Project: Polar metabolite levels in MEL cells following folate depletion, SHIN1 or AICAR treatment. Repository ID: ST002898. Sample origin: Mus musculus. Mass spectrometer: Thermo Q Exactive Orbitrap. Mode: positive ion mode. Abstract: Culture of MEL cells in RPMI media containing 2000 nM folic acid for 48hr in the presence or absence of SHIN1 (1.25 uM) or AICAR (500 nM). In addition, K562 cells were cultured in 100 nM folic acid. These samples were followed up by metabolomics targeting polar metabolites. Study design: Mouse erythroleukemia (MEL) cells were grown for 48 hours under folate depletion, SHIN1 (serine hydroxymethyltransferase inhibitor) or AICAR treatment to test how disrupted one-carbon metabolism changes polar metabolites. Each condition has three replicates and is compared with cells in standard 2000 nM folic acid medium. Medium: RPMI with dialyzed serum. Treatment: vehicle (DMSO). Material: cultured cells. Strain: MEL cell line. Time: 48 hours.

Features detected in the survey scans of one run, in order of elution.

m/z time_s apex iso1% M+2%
329.062 643 4.5e5 13 -
143.045 643 3.9e5 - -
268.104 643 3.0e5 - -
236.077 643 2.5e5 - -
201.040 643 2.4e5 - -
344.119 644 7.6e5 11 -
349.074 644 5.5e5 11 -
223.075 646 1.4e6 14 -
187.035 646 1.3e6 8 -
257.077 646 8.6e5 11 -
357.056 646 5.7e5 10 -
283.019 646 4.0e5 - -
131.045 646 3.9e5 - -
172.024 646 3.1e5 - -
174.040 646 3.1e5 - -
244.045 646 3.0e5 - -
186.040 646 2.8e5 - -
192.050 646 2.7e5 - -
173.056 646 2.6e5 - -
172.116 646 2.5e5 - -
294.082 647 5.8e5 14 -
527.160 647 2.8e5 22 -
264.072 647 2.4e5 - -
201.001 648 1.2e6 - -
196.045 648 1.1e6 - -
264.083 648 6.6e5 19 -
185.092 648 5.7e5 - -
245.077 648 4.7e5 - -
240.142 648 3.3e5 - -
254.087 648 3.2e5 - -
86.060 648 2.8e5 - -
185.056 648 2.6e5 - -
500.024 649 2.4e5 8 -
104.071 650 1.6e6 - -
418.060 650 6.5e5 16 -
265.103 650 5.2e5 - -
244.079 650 2.5e5 - -
413.104 651 1.2e6 13 2
361.079 651 2.9e5 25 6
203.053 652 1.4e6 - -
190.108 652 7.4e5 - -
210.076 652 4.9e5 - -
266.087 652 3.4e5 4 -
359.072 652 2.7e5 18 -
285.072 654 8.1e5 - -
313.030 654 5.0e5 15 4
345.043 655 4.9e5 11 -
198.098 655 3.5e5 - -
299.088 655 3.0e5 - -
489.086 656 2.7e5 25 -
252.993 657 5.5e5 - -
181.009 657 2.5e5 - -
380.112 658 3.2e5 24 -
330.093 658 2.7e5 - -
274.056 659 5.9e5 13 -
228.051 659 5.9e5 - -
337.088 659 5.6e5 12 -
447.019 659 5.3e5 13 -
230.043 659 3.5e5 - -
336.104 659 3.4e5 21 -
346.124 659 3.2e5 20 -
309.046 659 3.2e5 - -
746.100 659 2.9e5 - -
307.077 659 2.8e5 - -
282.082 659 2.6e5 - -
324.093 660 4.5e5 - -
205.082 662 1.1e6 - -
287.087 662 7.0e5 - -
320.098 662 6.0e5 13 -
200.056 662 5.4e5 - -
276.071 662 4.8e5 5 -
182.045 662 3.4e5 - -
319.077 662 3.3e5 5 -
395.130 662 3.2e5 17 -
617.949 662 2.9e5 - -
342.103 662 2.7e5 - -
257.112 662 2.6e5 - -
707.982 662 2.5e5 - -
439.021 664 8.8e5 29 -
627.950 664 4.2e5 27 -
226.044 664 3.4e5 - -
367.036 665 4.2e5 18 16
295.051 665 3.8e5 17 8
393.078 666 2.1e6 14 3
454.998 666 8.2e5 14 -
203.067 666 7.8e5 - -
191.019 666 7.8e5 - -
200.041 666 7.4e5 - -
753.972 666 6.0e5 23 -
759.977 666 5.7e5 29 -
278.087 666 5.3e5 - -
81.999 666 4.9e5 - -
525.031 666 4.2e5 - -
551.954 666 3.8e5 - -
783.472 666 3.8e5 35 -
165.051 666 3.3e5 - -
376.051 666 3.1e5 - -
81.997 666 3.0e5 - -
124.025 666 2.5e5 - -
794.060 666 2.5e5 - -
618.324 666 2.4e5 - -
428.037 667 9.6e5 13 2
547.000 668 1.2e6 22 14
288.072 668 1.2e6 14 -
210.061 668 5.3e5 - -
322.077 668 4.7e5 6 -
216.018 668 4.1e5 - -
567.062 668 3.1e5 - -
383.013 668 2.6e5 - -
358.040 670 3.5e5 21 -
508.034 670 2.9e5 - -
707.000 671 8.2e5 - -
348.070 671 8.2e5 16 -
567.970 671 3.6e5 - -
137.059 671 3.3e5 - -
176.038 671 3.1e5 - -
481.124 673 2.1e6 24 4
191.067 673 1.2e6 - -
195.977 673 5.8e5 - -
304.078 673 5.3e5 13 -
264.083 673 4.3e5 25 -
589.045 673 3.1e5 - -
114.055 673 2.6e5 - -
171.040 673 2.4e5 - -
351.067 674 8.8e5 - -
619.822 675 3.0e5 - -
116.034 675 3.0e5 - -
160.024 675 3.0e5 - -
208.045 675 2.4e5 - -
257.077 676 8.0e5 11 -
305.062 676 3.5e5 4 -
247.094 677 2.0e6 10 -
442.064 677 1.5e6 - -
527.130 677 1.1e6 21 -
207.061 677 9.2e5 - -
303.048 677 5.0e5 16 -
319.114 677 4.8e5 15 -
162.076 677 4.5e5 - -
333.094 677 4.0e5 - -
441.067 677 3.6e5 - -
708.369 677 3.0e5 - -
336.056 677 2.9e5 - -
134.045 677 2.9e5 - -
172.061 677 2.8e5 - -
353.083 677 2.6e5 - -
744.084 680 1.4e6 28 -
509.119 680 1.2e6 20 7
305.098 680 8.4e5 13 -
333.058 680 3.1e5 - -
372.545 681 1.2e6 27 -
261.037 681 8.4e5 6 -
177.087 682 1.1e6 - -
329.098 683 2.5e5 - -
362.120 684 1.3e6 18 15
243.072 684 9.0e5 - -
449.077 684 7.8e5 14 11
431.103 684 7.5e5 12 7
225.016 684 6.3e5 - -
283.019 684 4.9e5 - -
127.039 684 4.8e5 - -
330.093 684 4.3e5 7 -
278.064 684 4.2e5 - -
243.027 684 4.2e5 - -
110.035 684 3.8e5 - -
207.006 684 3.3e5 - -
591.123 684 3.2e5 - -
434.106 684 2.4e5 - -
187.000 687 1.3e6 - -
140.995 687 4.1e5 - -
375.090 687 3.1e5 - -
246.985 689 2.2e6 - -
410.086 689 1.2e6 16 -
180.087 689 8.1e5 - -
226.180 689 4.6e5 - -
208.983 689 3.2e5 - -
205.082 689 3.0e5 - -
271.056 689 2.8e5 - -
334.036 689 2.6e5 - -
277.103 690 1.4e6 11 -
447.019 690 8.7e5 15 2
468.092 690 5.9e5 26 -
462.993 690 3.7e5 - -
191.103 691 1.3e6 7 -
317.098 691 1.1e6 14 -
404.026 691 6.2e5 10 -
484.277 691 5.7e5 23 3
330.030 691 4.9e5 - -
199.108 691 4.8e5 - -
157.025 691 4.8e5 - -
354.602 691 3.8e5 - -
301.067 691 3.0e5 15 -
552.114 693 9.5e5 23 -
290.146 693 5.7e5 11 -
263.088 695 8.7e5 10 -
394.092 696 1.0e6 16 -
537.100 696 6.5e5 40 -
361.088 696 5.2e5 10 -
437.098 696 4.4e5 25 -
291.083 696 3.9e5 12 -
304.078 696 2.5e5 - -
